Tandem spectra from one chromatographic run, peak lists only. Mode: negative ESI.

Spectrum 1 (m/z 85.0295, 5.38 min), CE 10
57.9933 = 10; 85.0296 = 100

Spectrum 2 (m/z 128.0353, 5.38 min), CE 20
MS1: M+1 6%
84.0456 = 1; 128.0354 = 100

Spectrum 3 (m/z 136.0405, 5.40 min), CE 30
66.0094 = 30; 80.9653 = 48; 93.0206 = 100

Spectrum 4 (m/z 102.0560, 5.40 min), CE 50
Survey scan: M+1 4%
67.9853 = 2; 102.0560 = 100

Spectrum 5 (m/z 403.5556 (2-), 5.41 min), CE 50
52.9640 = 3; 61.9884 = 10; 78.9591 = 39; 93.0003 = 3; 96.9695 = 7; 134.0471 = 16; 201.0713 = 36; 202.0788 = 100; 202.9778 = 5; 203.0869 = 77; 315.7081 = 3; 345.0262 = 4; 383.4844 = 4; 785.1003 = 4

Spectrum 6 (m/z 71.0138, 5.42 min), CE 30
71.0139 = 100

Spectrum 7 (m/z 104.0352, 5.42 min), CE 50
74.0250 = 100

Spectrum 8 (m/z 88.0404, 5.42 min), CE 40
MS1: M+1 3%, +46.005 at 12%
59.0136 = 1; 88.0404 = 100

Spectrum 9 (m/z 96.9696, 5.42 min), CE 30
53.0512 = 9; 78.9592 = 100; 96.9699 = 59

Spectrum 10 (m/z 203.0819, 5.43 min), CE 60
59.0139 = 100; 61.9883 = 47; 74.0250 = 5; 118.0516 = 6; 167.8931 = 5; 201.0712 = 52

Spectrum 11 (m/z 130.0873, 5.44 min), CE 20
54.0611 = 1; 130.0875 = 100

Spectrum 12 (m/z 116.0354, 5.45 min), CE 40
51.9862 = 11; 70.9964 = 9; 99.9259 = 100; 116.0351 = 14

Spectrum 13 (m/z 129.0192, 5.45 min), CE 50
60.0967 = 100

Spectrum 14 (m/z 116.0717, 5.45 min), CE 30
99.9259 = 10; 116.0718 = 100

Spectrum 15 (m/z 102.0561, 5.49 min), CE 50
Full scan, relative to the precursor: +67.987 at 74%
61.9886 = 57; 102.0560 = 100

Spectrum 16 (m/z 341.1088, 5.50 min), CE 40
51.9962 = 4; 182.2228 = 4; 201.0715 = 39; 202.0788 = 100; 202.9784 = 5; 203.0869 = 87; 212.2048 = 4; 212.2323 = 4

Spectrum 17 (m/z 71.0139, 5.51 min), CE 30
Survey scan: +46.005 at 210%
54.1071 = 17; 71.0139 = 100

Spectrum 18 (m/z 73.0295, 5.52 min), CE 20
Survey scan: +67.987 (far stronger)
68.8976 = 100

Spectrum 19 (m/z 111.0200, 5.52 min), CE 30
111.0006 = 15; 111.0100 = 16; 111.0203 = 100; 111.0312 = 33

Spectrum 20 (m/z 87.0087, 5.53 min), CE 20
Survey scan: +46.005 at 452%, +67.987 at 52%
51.3220 = 62; 87.0091 = 100

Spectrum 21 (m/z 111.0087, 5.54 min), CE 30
102.0819 = 39; 111.0094 = 100

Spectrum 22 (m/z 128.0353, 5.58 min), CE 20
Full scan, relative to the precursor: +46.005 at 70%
99.9942 = 3; 128.0354 = 100

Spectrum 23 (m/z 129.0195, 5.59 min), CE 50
85.0297 = 100

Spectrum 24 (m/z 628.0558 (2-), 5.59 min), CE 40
78.9591 = 79; 96.9697 = 14; 198.9182 = 23; 201.0716 = 10; 202.0788 = 30; 203.0868 = 23; 240.9287 = 25; 282.0385 = 15; 300.0491 = 9; 312.9507 = 9; 401.9974 = 20; 424.9758 = 12; 585.0488 = 12; 628.0568 = 100

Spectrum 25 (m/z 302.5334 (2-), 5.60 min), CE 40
78.9591 = 100; 96.9699 = 22; 110.0249 = 32; 111.0201 = 79; 128.0359 = 7; 158.9255 = 36; 201.0709 = 31; 202.0788 = 80; 203.0868 = 68; 272.9577 = 8; 282.0389 = 26; 300.0497 = 8; 380.0168 = 7; 563.0676 = 22

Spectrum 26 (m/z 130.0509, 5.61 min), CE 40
88.0408 = 48; 130.0519 = 100

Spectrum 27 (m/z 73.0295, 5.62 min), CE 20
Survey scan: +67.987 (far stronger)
60.8275 = 100

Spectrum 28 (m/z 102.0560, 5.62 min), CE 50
61.9886 = 43; 96.2707 = 21; 102.0564 = 100

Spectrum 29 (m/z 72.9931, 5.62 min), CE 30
66.0161 = 8; 72.9931 = 100

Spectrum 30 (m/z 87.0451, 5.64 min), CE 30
52.1765 = 21; 87.0451 = 100

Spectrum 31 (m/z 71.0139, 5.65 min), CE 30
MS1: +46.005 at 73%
71.0140 = 100

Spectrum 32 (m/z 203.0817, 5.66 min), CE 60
59.0139 = 100; 61.0182 = 6; 61.9884 = 30; 201.0716 = 46

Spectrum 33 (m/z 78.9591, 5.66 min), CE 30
78.9190 = 8; 78.9592 = 100; 79.0178 = 2

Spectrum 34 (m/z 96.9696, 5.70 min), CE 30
78.9592 = 100; 96.9697 = 77

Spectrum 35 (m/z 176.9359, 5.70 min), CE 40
78.9591 = 100; 158.9256 = 22; 176.9361 = 20

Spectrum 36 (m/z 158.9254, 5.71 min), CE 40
78.9592 = 84; 158.9256 = 100

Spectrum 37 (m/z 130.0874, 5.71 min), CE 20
92.9033 = 1; 130.0875 = 100

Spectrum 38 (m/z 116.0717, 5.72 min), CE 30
88.4836 = 3; 116.0718 = 100

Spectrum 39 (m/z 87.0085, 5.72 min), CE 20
87.0088 = 100; 87.0456 = 55

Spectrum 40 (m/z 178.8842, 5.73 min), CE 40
78.9592 = 100; 80.9634 = 10; 96.9697 = 5; 160.9298 = 4; 178.8846 = 9

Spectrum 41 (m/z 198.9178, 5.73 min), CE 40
78.9592 = 100; 198.9186 = 3

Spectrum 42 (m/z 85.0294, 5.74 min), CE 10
57.9936 = 35; 85.0293 = 100

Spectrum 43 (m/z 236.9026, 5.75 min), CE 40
59.0139 = 1; 78.9592 = 76; 79.9191 = 1; 116.0802 = 1; 156.9362 = 2; 201.0715 = 13; 202.0788 = 33; 203.0870 = 25; 218.8922 = 21; 225.8769 = 1; 236.9029 = 100

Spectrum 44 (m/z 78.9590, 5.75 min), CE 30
78.9591 = 100

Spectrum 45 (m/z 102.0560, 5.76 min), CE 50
62.4052 = 34; 102.0561 = 100

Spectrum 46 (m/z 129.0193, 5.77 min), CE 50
85.0297 = 100; 129.0197 = 25

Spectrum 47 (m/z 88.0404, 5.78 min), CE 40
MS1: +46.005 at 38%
88.0405 = 100

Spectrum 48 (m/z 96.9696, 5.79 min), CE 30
78.9591 = 100; 96.9695 = 72

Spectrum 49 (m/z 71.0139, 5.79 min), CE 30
66.8799 = 12; 71.0139 = 100

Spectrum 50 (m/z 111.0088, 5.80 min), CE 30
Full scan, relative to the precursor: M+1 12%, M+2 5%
67.0190 = 41; 111.0090 = 100

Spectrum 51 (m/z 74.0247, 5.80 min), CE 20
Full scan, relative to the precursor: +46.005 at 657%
74.0248 = 100

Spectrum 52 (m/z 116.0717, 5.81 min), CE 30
82.0844 = 3; 116.0717 = 100

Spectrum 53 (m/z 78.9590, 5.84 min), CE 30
78.9591 = 100

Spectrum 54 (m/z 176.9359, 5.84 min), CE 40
78.9591 = 100; 158.9257 = 20; 176.9362 = 20

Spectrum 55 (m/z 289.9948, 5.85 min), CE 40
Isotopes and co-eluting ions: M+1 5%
78.9592 = 56; 85.0321 = 3; 102.9705 = 6; 153.9589 = 3; 158.9257 = 35; 176.9362 = 4; 192.0180 = 4; 193.0229 = 3; 200.9479 = 8; 201.0714 = 36; 202.0788 = 100; 203.0871 = 70; 219.0841 = 3

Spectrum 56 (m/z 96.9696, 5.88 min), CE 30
78.9592 = 100; 96.9697 = 66

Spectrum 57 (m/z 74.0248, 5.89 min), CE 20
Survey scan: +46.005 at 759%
61.6678 = 2; 74.0248 = 100

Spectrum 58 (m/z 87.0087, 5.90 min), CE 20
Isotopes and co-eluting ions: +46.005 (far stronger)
62.8817 = 11; 87.0091 = 100

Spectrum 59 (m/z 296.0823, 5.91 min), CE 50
78.9592 = 6; 134.0472 = 19; 176.1705 = 3; 201.0715 = 41; 202.0788 = 100; 203.0871 = 92; 229.0475 = 3

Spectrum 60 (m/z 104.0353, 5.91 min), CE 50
65.8951 = 100

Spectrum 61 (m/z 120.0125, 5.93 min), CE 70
61.9885 = 6; 65.0146 = 2; 66.0098 = 20; 93.0207 = 100

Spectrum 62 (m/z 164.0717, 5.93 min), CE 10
147.0456 = 29; 164.0719 = 100

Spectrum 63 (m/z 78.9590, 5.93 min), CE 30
78.9192 = 1; 78.9591 = 100

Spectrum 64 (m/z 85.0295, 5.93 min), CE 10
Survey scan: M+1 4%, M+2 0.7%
84.9908 = 18; 85.0045 = 12; 85.0295 = 100; 85.0497 = 1

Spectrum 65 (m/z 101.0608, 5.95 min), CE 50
73.0297 = 22; 101.0610 = 100

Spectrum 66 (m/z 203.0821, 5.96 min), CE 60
59.0139 = 100; 61.9883 = 9; 126.1225 = 4; 201.0712 = 53

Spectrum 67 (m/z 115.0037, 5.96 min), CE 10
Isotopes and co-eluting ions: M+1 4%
71.0139 = 100; 115.0038 = 53

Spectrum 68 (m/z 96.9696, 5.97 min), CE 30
78.9591 = 100; 96.9696 = 66

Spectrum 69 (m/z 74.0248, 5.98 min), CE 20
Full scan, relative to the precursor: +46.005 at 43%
69.4869 = 1; 74.0248 = 100

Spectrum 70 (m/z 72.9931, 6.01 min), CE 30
72.3520 = 2; 72.9932 = 89; 73.0296 = 100

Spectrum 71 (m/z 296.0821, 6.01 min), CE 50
92.0073 = 3; 134.0473 = 26; 149.1836 = 3; 201.0714 = 36; 202.0586 = 2; 202.0788 = 100; 203.0872 = 71; 211.1286 = 3; 250.1709 = 3

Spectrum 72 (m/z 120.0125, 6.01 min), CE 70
65.0147 = 5; 66.0098 = 35; 93.0207 = 100

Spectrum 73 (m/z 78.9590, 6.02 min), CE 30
78.9592 = 100

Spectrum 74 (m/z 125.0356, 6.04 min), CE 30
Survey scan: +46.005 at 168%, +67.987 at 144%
59.0140 = 26; 125.0353 = 100

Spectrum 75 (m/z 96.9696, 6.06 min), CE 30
78.9591 = 100; 96.9696 = 65

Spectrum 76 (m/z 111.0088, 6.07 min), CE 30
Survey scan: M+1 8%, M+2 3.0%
67.0190 = 45; 111.0090 = 100

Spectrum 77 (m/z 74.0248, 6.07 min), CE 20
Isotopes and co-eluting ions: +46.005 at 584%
71.9906 = 2; 74.0248 = 100

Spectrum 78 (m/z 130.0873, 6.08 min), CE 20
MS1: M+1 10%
102.9728 = 1; 130.0874 = 100

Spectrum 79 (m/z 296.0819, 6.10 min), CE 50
50.0571 = 3; 71.9914 = 3; 134.0474 = 16; 134.8398 = 3; 201.0714 = 40; 202.0788 = 100; 202.1027 = 6; 203.0866 = 86

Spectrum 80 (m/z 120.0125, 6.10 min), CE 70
61.9883 = 2; 65.0145 = 2; 66.0098 = 21; 93.0207 = 100

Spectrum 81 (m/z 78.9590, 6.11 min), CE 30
78.9191 = 2; 78.9591 = 100

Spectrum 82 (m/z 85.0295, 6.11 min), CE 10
57.9935 = 18; 85.0296 = 100

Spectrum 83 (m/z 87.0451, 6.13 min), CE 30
56.2593 = 30; 87.0452 = 100

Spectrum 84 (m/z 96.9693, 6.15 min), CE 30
78.9591 = 100; 79.9576 = 83

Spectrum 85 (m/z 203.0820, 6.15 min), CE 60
59.0139 = 100; 98.9549 = 5; 170.9125 = 5; 201.0710 = 45

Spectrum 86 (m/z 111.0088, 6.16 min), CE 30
67.0190 = 46; 111.0092 = 100

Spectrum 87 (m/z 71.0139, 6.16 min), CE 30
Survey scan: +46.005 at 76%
52.3801 = 12; 71.0139 = 100

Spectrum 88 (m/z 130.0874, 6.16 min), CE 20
87.0084 = 1; 130.0874 = 100

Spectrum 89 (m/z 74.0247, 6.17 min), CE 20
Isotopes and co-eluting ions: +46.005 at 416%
70.8342 = 2; 74.0248 = 100

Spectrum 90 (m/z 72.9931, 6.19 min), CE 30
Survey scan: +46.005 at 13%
50.8559 = 4; 72.9932 = 100

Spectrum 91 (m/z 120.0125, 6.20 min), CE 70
61.9884 = 6; 65.0144 = 3; 66.0098 = 21; 92.0254 = 1; 93.0207 = 100; 93.0447 = 1

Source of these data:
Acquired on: Thermo Orbitrap Exploris 120
Preparation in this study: Cells extracted with cold 80% methanol, sonicated, dried and reconstituted. HILIC (Z-HILIC) LC with Orbitrap Exploris 120, negative ESI, full scan m/z 70-1050 at 120000 resolution, data-dependent MS2.
Run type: pooled QC
Sample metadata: chromatography: HILIC; Atlantis Premier BEH Z-HILIC Column (2.1 × 100 mm, 1.7 μm); material: Tumor cells
Project: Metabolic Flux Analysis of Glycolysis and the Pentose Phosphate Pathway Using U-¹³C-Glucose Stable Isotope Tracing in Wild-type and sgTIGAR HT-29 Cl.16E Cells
